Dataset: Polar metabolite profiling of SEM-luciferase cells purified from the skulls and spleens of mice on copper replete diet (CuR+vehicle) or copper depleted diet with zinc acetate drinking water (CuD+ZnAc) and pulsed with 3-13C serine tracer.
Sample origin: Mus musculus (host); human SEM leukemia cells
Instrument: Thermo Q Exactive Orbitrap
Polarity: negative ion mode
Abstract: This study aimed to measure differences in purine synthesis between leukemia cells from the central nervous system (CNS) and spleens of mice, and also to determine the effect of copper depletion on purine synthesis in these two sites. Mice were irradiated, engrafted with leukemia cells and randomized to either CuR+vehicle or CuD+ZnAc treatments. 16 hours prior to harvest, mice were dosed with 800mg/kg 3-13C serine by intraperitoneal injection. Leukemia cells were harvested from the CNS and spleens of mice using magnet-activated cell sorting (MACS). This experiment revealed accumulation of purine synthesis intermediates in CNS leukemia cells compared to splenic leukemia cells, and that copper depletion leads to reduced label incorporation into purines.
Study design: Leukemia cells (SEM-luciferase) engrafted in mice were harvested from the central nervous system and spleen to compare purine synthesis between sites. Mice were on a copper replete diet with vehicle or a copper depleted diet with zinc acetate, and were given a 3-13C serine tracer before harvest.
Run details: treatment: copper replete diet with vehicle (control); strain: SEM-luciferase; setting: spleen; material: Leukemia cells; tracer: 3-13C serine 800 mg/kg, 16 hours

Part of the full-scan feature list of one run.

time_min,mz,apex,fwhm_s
12.49,385.064,2.0e5,26
12.49,116.007,9.4e4,21
12.49,243.052,8.5e4,25
12.51,172.026,2.1e6,29
12.53,158.994,1.5e5,20
12.53,138.965,1.5e5,22
12.53,230.981,8.8e4,6
12.55,169.015,4.7e5,31
12.55,261.026,4.0e5,31
12.55,293.016,2.4e5,24
12.55,315.996,2.4e5,19
12.55,200.009,1.2e5,49
12.55,150.057,8.6e4,9
12.55,227.093,8.3e4,122
12.57,125.900,2.4e5,5
12.57,118.023,9.3e4,78
12.57,127.077,7.1e4,18
12.57,228.161,6.7e4,7
12.59,112.988,6.7e5,59
12.59,426.058,8.3e4,7
12.59,222.041,6.7e4,9
12.61,256.956,1.2e5,14
12.61,391.053,1.1e5,15
12.61,229.987,9.4e4,22
12.61,201.114,8.9e4,39
12.61,198.016,8.3e4,28
12.61,167.018,7.9e4,14
12.63,199.008,7.9e5,58
12.63,427.056,3.5e5,14
12.63,115.999,1.7e5,20
12.63,146.994,1.3e5,19
12.63,291.009,9.3e4,34
12.63,178.958,8.2e4,15
12.63,265.057,6.8e4,11
12.63,356.027,6.6e4,14
12.65,337.043,1.6e6,14
12.65,361.043,4.2e5,18
12.65,323.063,2.5e5,19
12.65,184.026,6.0e4,14
12.67,117.020,1.8e6,24
12.67,312.037,3.7e5,19
12.67,125.900,2.8e5,9
12.67,213.041,9.8e4,46
12.67,283.192,8.4e4,16
12.69,203.020,1.5e5,72
12.69,353.038,1.1e5,8
12.71,175.033,2.4e5,108
12.71,381.033,1.3e5,14
12.71,490.876,8.6e4,21
12.71,139.040,7.7e4,19
12.71,271.229,7.5e4,12
12.73,426.939,4.8e5,47
12.73,321.048,3.8e5,18
12.73,387.058,1.7e5,20
12.73,337.332,1.2e5,82
12.73,329.856,9.8e4,15
12.73,199.098,7.7e4,25
12.75,451.075,2.7e5,47
12.75,515.090,1.4e5,24
12.75,229.000,8.4e4,20
12.75,255.103,8.1e4,14
12.75,343.032,7.5e4,18
12.77,229.959,2.2e6,27
12.77,138.969,1.7e5,24
12.77,235.047,1.2e5,42
12.77,318.893,1.1e5,13
12.77,160.026,9.2e4,44
12.77,231.088,8.9e4,9
12.77,116.072,7.1e4,25
12.77,137.044,6.9e4,8
12.79,185.969,3.0e5,33
12.79,579.030,2.2e5,14
12.79,276.988,1.4e5,82
12.79,186.114,7.9e4,14
12.81,544.956,1.9e5,19
12.81,405.069,1.1e5,68
12.81,197.046,7.8e4,15
12.81,72.009,7.6e4,11
12.81,109.030,7.2e4,14
12.81,144.067,6.5e4,21
12.83,271.473,3.4e5,19
12.83,327.858,1.1e5,22
12.83,427.942,9.7e4,19
12.85,442.019,2.5e5,22
12.85,125.900,2.3e5,11
12.85,362.052,1.3e5,28
12.85,81.046,1.1e5,164
12.85,91.040,9.1e4,39
12.87,521.985,1.8e6,15
12.87,349.043,6.3e5,25
12.87,543.953,5.8e5,19
12.87,391.034,1.6e5,26
12.87,545.953,1.2e5,19
12.87,127.040,1.0e5,58
12.87,309.047,8.7e4,35
12.87,206.047,8.4e4,20
12.87,100.012,8.1e4,21
12.87,416.948,7.3e4,12
12.87,139.976,6.8e4,8
12.87,95.014,6.7e4,20
12.89,111.009,2.6e6,42
12.89,80.965,1.5e6,108
12.89,231.052,2.4e5,19
12.89,203.057,1.9e5,128
12.89,123.057,1.0e5,48
12.89,202.073,9.2e4,35
12.89,421.064,8.6e4,39
12.89,170.046,7.6e4,28
12.89,205.072,7.4e4,36
12.89,163.041,7.3e4,22
12.89,124.004,6.9e4,11
12.89,169.051,6.6e4,16
12.91,245.031,2.0e6,15
12.91,96.970,1.8e6,254
12.91,143.977,2.7e5,15
12.91,305.064,1.4e5,15
12.91,91.030,1.2e5,36
12.91,230.981,9.2e4,26
12.91,183.030,8.6e4,39
12.91,164.990,7.1e4,18
12.91,112.052,6.7e4,11
12.93,196.026,9.8e4,20
12.93,223.025,8.9e4,12
12.93,205.000,8.0e4,14
12.93,304.040,6.7e4,8
12.93,126.056,6.6e4,11
12.94,187.966,5.3e5,15
12.94,139.004,2.7e5,83
12.94,97.041,7.2e4,9
12.96,231.015,2.6e5,24
12.96,285.026,2.5e5,21
12.96,301.021,1.9e5,27
12.96,166.999,1.5e5,21
12.96,369.009,1.5e5,19
12.96,150.057,1.2e5,15
12.96,208.977,1.1e5,15
12.96,247.047,7.8e4,21
12.96,382.966,7.7e4,21
12.96,192.031,6.0e4,12
12.98,303.037,5.5e5,21
12.98,197.997,1.9e5,13
12.98,533.079,1.6e5,48
12.98,182.046,8.6e4,31
12.98,177.020,8.2e4,126
12.98,131.072,7.9e4,24
12.98,109.030,6.9e4,8
13.00,127.004,3.2e6,12
13.00,219.015,2.1e5,28
13.00,372.972,9.1e4,22
13.00,249.026,9.1e4,18
13.00,178.051,8.3e4,35
13.00,103.999,6.2e4,8
13.02,125.900,2.6e5,15
13.02,243.015,9.5e4,16
13.02,279.000,6.7e4,14
13.02,138.971,6.0e4,12
13.04,124.988,7.9e5,15
13.04,312.009,1.9e5,89
13.04,295.068,7.6e4,8
13.04,368.056,7.4e4,11
13.04,72.009,6.6e4,9
13.06,341.074,1.0e5,5
13.06,182.029,7.4e4,34
13.06,199.098,6.6e4,19
13.08,142.999,2.2e6,26
13.08,140.983,2.2e5,14
13.08,210.987,1.3e5,18
13.08,100.012,8.2e4,38
13.08,228.161,6.8e4,16
13.08,461.059,6.4e4,15
13.08,229.109,6.3e4,8
13.10,215.998,2.7e5,19
13.10,299.881,1.3e5,105
13.10,193.015,7.9e4,113
13.10,188.940,6.9e4,32
13.10,169.008,6.4e4,14
13.12,295.886,7.6e5,99
13.12,265.057,8.3e4,19
13.12,82.961,8.1e4,32
13.12,148.994,7.4e4,124
13.12,160.893,6.3e4,32
13.14,361.043,3.3e5,16
13.14,591.086,1.3e5,24
13.14,213.005,9.0e4,20
13.14,162.894,8.6e4,67
13.14,116.072,8.0e4,26
13.14,127.999,7.9e4,12
13.14,197.959,7.7e4,12
13.16,210.973,3.1e5,123
13.16,235.047,7.9e4,41
13.16,367.008,6.5e4,11
13.18,337.042,6.5e5,35
13.18,142.015,1.1e5,46
13.18,116.007,9.9e4,59
13.18,293.052,9.3e4,42
13.20,124.004,8.4e4,35
13.20,426.023,7.4e4,9
13.20,182.046,7.4e4,8
13.22,117.020,1.6e6,119
13.22,288.950,2.3e5,146
13.22,396.972,1.9e5,8
13.22,370.957,1.3e5,25
13.22,175.035,1.0e5,32
13.22,94.984,8.9e4,22
13.24,123.902,8.2e5,196
13.24,125.900,2.8e5,13
13.24,127.898,1.3e5,56
13.24,231.088,6.6e4,19
13.24,298.887,6.2e4,8
13.26,197.979,2.4e5,41
13.26,231.948,1.5e5,22
13.26,292.979,1.2e5,21
13.26,209.977,9.2e4,119
13.26,290.033,8.8e4,66
13.26,341.197,8.5e4,20
13.26,373.023,7.5e4,6
13.26,229.987,7.4e4,16
13.26,278.999,6.3e4,9
13.28,128.983,8.5e4,20
13.28,150.056,7.8e4,9
13.28,211.026,7.5e4,7
13.28,97.041,7.5e4,26
13.28,130.015,7.2e4,44
13.28,213.041,7.0e4,44
13.30,206.164,8.0e4,84
13.30,243.052,7.4e4,35
13.30,144.067,6.1e4,12
13.32,96.960,1.4e6,182
13.32,319.032,3.0e5,35
13.32,125.900,2.5e5,8
13.32,365.038,1.7e5,21
13.32,197.997,1.6e5,6
13.32,546.977,1.3e5,22
13.32,240.871,8.8e4,70
13.32,343.032,7.2e4,13
13.32,169.051,7.0e4,13
13.34,146.018,1.3e5,100
13.34,215.020,1.2e5,52
13.34,226.000,1.0e5,61
13.34,139.976,9.3e4,82
13.34,130.932,8.5e4,19
13.34,126.056,7.5e4,15
13.34,156.997,6.7e4,14
13.34,382.966,6.4e4,12
13.34,109.030,6.2e4,14
13.36,95.014,6.5e4,8
13.36,138.971,6.2e4,12
13.38,219.176,8.6e4,14
13.38,271.229,6.2e4,8
13.40,270.940,8.2e4,39
13.40,287.954,6.7e4,14
13.40,214.072,6.4e4,16
13.42,141.031,8.0e4,49
13.42,112.052,7.0e4,26
13.42,203.093,7.0e4,114
13.44,197.997,1.4e5,11
13.44,416.948,9.9e4,32
13.44,313.932,6.6e4,14
13.44,227.166,6.0e4,12
13.46,125.900,3.0e5,18
13.46,420.051,8.3e4,8
13.46,387.058,8.1e4,24
13.46,157.062,6.5e4,14
13.47,373.043,3.0e5,18
13.47,338.046,9.9e4,26
13.47,279.000,6.7e4,20
13.47,449.059,6.4e4,12
13.49,239.020,1.1e5,25
13.49,341.110,7.5e4,15
13.51,89.025,1.1e6,21
13.51,435.080,4.3e5,62
13.51,419.048,3.9e5,20
13.51,178.999,1.5e5,15
13.51,351.058,1.0e5,28
13.51,169.099,6.8e4,34
13.53,150.020,7.9e4,45
13.53,95.025,7.4e4,27
13.55,257.031,3.4e5,22
13.55,197.979,2.3e5,32
13.55,715.946,8.2e4,7
13.55,231.015,7.9e4,18
13.55,210.041,7.7e4,15
13.55,349.043,7.5e4,18
13.55,197.959,6.9e4,11
13.55,206.046,6.4e4,31
13.55,207.051,6.0e4,11
13.57,199.025,1.1e5,100
13.57,284.042,1.0e5,11
13.57,196.026,7.9e4,112
13.57,281.016,6.8e4,18
13.59,172.062,1.7e5,16
13.59,461.059,9.5e4,8
13.59,461.995,8.2e4,11
13.61,240.052,8.7e5,12
13.61,197.010,2.8e5,22
13.61,197.996,1.6e5,11
13.61,418.031,1.6e5,12
13.61,205.036,1.4e5,95
13.61,424.038,1.3e5,12
13.61,128.528,1.3e5,9
13.61,386.010,1.1e5,12
13.61,436.083,9.0e4,48
13.61,229.072,8.4e4,45
13.61,182.046,7.0e4,14
13.61,131.072,6.4e4,21
13.63,275.042,9.2e5,19
13.63,342.046,8.5e5,13
13.63,159.528,6.6e5,12
13.63,290.024,6.0e5,15
13.63,216.052,5.9e5,13
13.63,227.020,3.8e5,16
13.63,245.031,2.6e5,18
13.63,364.028,2.4e5,14
13.63,479.070,2.2e5,33
13.63,197.979,1.7e5,33
13.63,533.080,1.5e5,20
13.63,238.021,1.5e5,21
13.63,440.012,1.3e5,12
13.63,153.992,1.0e5,19
13.63,171.988,9.2e4,100
13.63,166.999,8.4e4,41
13.63,385.064,7.7e4,15
13.63,241.036,6.9e4,12
13.63,327.192,6.3e4,13
13.63,332.036,6.1e4,7
13.65,209.010,1.6e5,28
13.65,273.062,1.2e5,12
13.65,205.072,8.4e4,22
13.65,127.077,7.2e4,7
13.65,166.044,6.7e4,11
13.65,136.863,6.1e4,12
13.67,372.972,1.1e5,35
13.67,182.029,7.6e4,45
13.67,505.990,7.4e4,12
13.67,155.072,6.8e4,40
13.69,291.073,8.2e4,13
13.69,269.249,6.1e4,15
13.71,139.040,7.1e4,29
13.71,417.069,6.8e4,14
13.71,199.098,6.6e4,129
13.73,186.041,8.5e4,27
13.75,111.009,2.2e6,140
13.75,125.900,2.4e5,11
13.75,191.057,1.0e5,141
13.75,183.030,9.1e4,24
13.75,166.958,8.6e4,99
13.75,108.022,7.7e4,29
13.75,103.040,7.7e4,53
13.75,217.109,7.5e4,8
13.75,223.025,7.1e4,11
13.75,184.026,6.8e4,45
13.75,150.056,6.6e4,48
13.75,163.041,6.6e4,19
13.77,109.030,8.0e4,6
13.77,367.008,6.8e4,27
13.79,273.026,4.0e5,34
13.79,197.997,1.5e5,8
13.79,97.041,7.0e4,53
13.81,145.099,2.7e5,19
13.81,139.999,9.7e4,179
13.81,250.146,7.6e4,22
13.83,139.023,8.4e4,72
13.83,178.051,8.0e4,103
13.83,169.099,7.4e4,7
13.83,150.020,7.4e4,78
13.83,118.023,7.4e4,72
13.83,144.067,6.6e4,118
13.85,127.004,1.9e6,15
13.85,112.988,5.4e5,14
13.85,125.900,2.3e5,8
13.85,271.010,1.6e5,39
13.85,197.997,1.5e5,11
13.85,287.042,1.1e5,35
13.85,228.161,7.9e4,125
13.85,72.009,6.8e4,48
13.85,210.041,6.5e4,13
13.85,341.110,6.0e4,15
13.85,332.035,6.0e4,24
13.87,317.016,1.4e5,19
13.87,215.978,1.1e5,49
13.87,94.978,7.9e4,52
13.87,531.977,7.9e4,19
13.87,372.972,6.2e4,12
13.89,229.109,7.1e4,32
13.91,153.113,2.6e5,21
13.91,197.979,1.5e5,27
13.91,241.036,7.3e4,57
13.91,192.031,6.4e4,13
13.93,259.010,3.2e5,14
13.93,393.032,7.0e4,12
13.93,243.975,7.0e4,7
13.93,180.067,6.3e4,7
13.95,285.026,2.6e5,24
13.95,169.051,6.2e4,21
13.97,319.014,1.1e5,27
13.97,170.995,1.1e5,82
13.97,94.984,7.3e4,7
13.99,127.004,1.6e6,19
13.99,108.022,1.0e5,22
13.99,226.000,7.3e4,52
